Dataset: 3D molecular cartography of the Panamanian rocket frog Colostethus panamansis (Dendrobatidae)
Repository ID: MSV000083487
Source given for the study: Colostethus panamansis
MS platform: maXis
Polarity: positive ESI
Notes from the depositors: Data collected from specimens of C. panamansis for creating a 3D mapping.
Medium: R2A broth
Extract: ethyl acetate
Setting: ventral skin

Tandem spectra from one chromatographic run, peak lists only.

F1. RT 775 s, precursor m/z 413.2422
MAIN PEAKS, > 10 %:
189.013; 301.139; 302.146
OTHER PEAKS, ≤ 10 %:
109.105; 123.041; 160.039; 168.106; 171.000; 173.079; 179.064; 181.085; 183.058; 190.019; 193.071; 223.122; 235.123; 238.104; 245.167; 249.102; 279.117; 282.101; 301.046; 301.213; 303.035; 319.149; 323.141; 325.121; 325.162; 334.221; 369.167; 377.303; 381.312; 395.160; 411.235; 411.302; 411.342

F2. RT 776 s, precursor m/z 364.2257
MAIN PEAKS, > 10 %:
123.036; 127.035; 130.054; 130.103; 132.016; 143.070; 147.122; 149.014; 151.110; 154.068; 155.141; 163.077; 165.128; 167.051; 168.076; 180.080; 183.070; 192.083; 193.087; 196.080; 210.126; 224.103; 229.053; 234.119; 235.131; 247.091; 247.128; 258.118; 267.186; 292.109; 305.120; 319.182; 336.289; 362.156; 362.198; 362.225

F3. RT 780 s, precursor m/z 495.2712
MAIN PEAKS, > 10 %:
97.103; 101.075; 102.127; 103.123; 132.104; 149.023; 159.026; 165.051; 173.080; 177.084; 193.012; 200.205; 206.192; 209.105; 211.032; 223.097; 227.023; 236.217; 237.110; 242.290; 251.157; 257.043; 263.147; 282.285; 288.877; 289.123; 289.209; 293.083; 329.190; 333.234; 338.357; 381.293; 413.315; 447.350; 450.299; 493.290

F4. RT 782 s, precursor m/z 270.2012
MAIN PEAKS, > 10 %:
126.088; 140.105; 167.115; 168.101; 207.147; 225.157; 226.140
OTHER PEAKS, ≤ 10 %:
95.084; 98.059; 99.062; 107.086; 112.080; 117.098; 122.072; 122.103; 124.072; 124.110; 127.093; 133.068; 135.111; 138.090; 140.146; 141.111; 148.081; 150.094; 169.070; 169.083; 169.100; 179.122; 193.129; 198.172; 200.224; 210.121; 224.114; 227.161; 230.140

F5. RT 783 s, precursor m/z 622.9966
MAIN PEAKS, > 10 %:
125.991; 140.964; 208.107; 223.064; 269.938; 270.916; 290.004; 310.992; 331.943; 361.152; 393.962; 413.981; 415.976; 455.981; 457.973; 458.000; 463.255; 475.998; 477.986; 479.987; 540.004; 541.001; 558.009; 619.371; 621.444
OTHER PEAKS, ≤ 10 %:
136.084; 227.947; 247.893; 248.984; 249.092; 323.118; 374.130; 414.285; 424.859; 496.011; 567.149

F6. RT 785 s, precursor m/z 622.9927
MAIN PEAKS, > 10 %:
105.987; 221.139; 311.946; 373.960; 393.970; 395.967; 415.966; 475.993; 477.985; 540.006; 541.016; 542.019; 558.015; 602.025; 621.418
OTHER PEAKS, ≤ 10 %:
128.081; 163.149; 245.926; 287.953; 289.937; 307.118; 334.935; 341.163; 343.192; 353.941; 371.971; 396.250; 440.387; 445.306; 455.987; 456.041; 478.034; 525.335; 559.551; 561.538; 620.407

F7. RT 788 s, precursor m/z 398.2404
MAIN PEAKS, > 10 %:
132.988; 144.075; 149.126; 154.098; 165.075; 174.030; 174.046; 179.057; 181.094; 186.057; 193.076; 194.080; 207.105; 217.054; 217.100; 229.053; 236.129; 265.099; 285.145; 305.283; 320.299; 336.226; 336.296; 339.192; 349.211; 351.165; 379.238; 382.211; 396.241

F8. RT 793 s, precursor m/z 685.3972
MAIN PEAKS, > 10 %:
115.071; 117.088; 179.073; 204.008; 205.112; 223.029; 225.040; 227.037; 239.098; 257.058; 267.111; 271.108; 281.104; 317.007; 317.200; 329.130; 331.161; 345.171; 353.157; 370.216; 386.242; 399.199; 412.281; 414.281; 423.315; 430.432; 459.174; 483.382; 496.270; 514.300; 552.276; 590.261; 593.300; 634.222; 683.309; 683.402

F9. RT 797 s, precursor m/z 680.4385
MAIN PEAKS, > 10 %:
227.208; 439.207; 440.197; 495.265; 496.262; 551.326; 552.334; 607.395; 608.404; 663.444; 664.461
OTHER PEAKS, ≤ 10 %:
123.082; 136.043; 139.040; 167.143; 182.088; 196.082; 227.166; 267.120; 325.237; 356.155; 359.030; 363.211; 384.136; 483.252; 504.306; 527.413; 559.564; 560.533; 609.407; 621.434; 663.529; 666.456; 677.093; 677.346; 677.430

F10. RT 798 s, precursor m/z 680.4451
MAIN PEAKS, > 10 %:
383.146; 439.205; 495.263; 496.268; 551.327; 552.324; 607.393; 608.394; 663.447; 664.447
OTHER PEAKS, ≤ 10 %:
123.029; 155.104; 163.072; 167.999; 173.074; 179.068; 300.067; 301.214; 335.081; 343.145; 375.166; 412.280; 439.155; 440.209; 452.254; 495.373; 496.204; 497.279; 510.277; 513.242; 553.333; 609.404; 619.331; 665.466; 678.466; 678.502

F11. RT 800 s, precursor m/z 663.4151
MAIN PEAKS, > 10 %:
439.123; 439.204; 495.268; 496.266; 497.268; 551.332; 552.330; 607.388
OTHER PEAKS, ≤ 10 %:
117.093; 123.046; 125.022; 173.152; 181.126; 184.983; 193.090; 197.125; 217.192; 237.108; 309.139; 311.371; 324.161; 349.162; 384.141; 440.190; 440.225; 441.216; 463.231; 494.245; 495.154; 551.257; 553.345; 584.110; 600.558; 608.388; 608.410; 661.582

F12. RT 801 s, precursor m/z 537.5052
MAIN PEAKS, > 10 %:
281.287; 282.282; 283.277
OTHER PEAKS, ≤ 10 %:
124.090; 140.117; 161.090; 193.128; 205.076; 205.162; 219.058; 223.097; 229.144; 236.063; 239.149; 254.217; 281.182; 284.025; 289.132; 295.173; 299.307; 307.163; 310.312; 313.191; 356.279; 364.226; 374.236; 418.240; 419.352; 421.272; 423.326; 425.217; 445.305; 492.232; 500.454; 534.257; 534.452
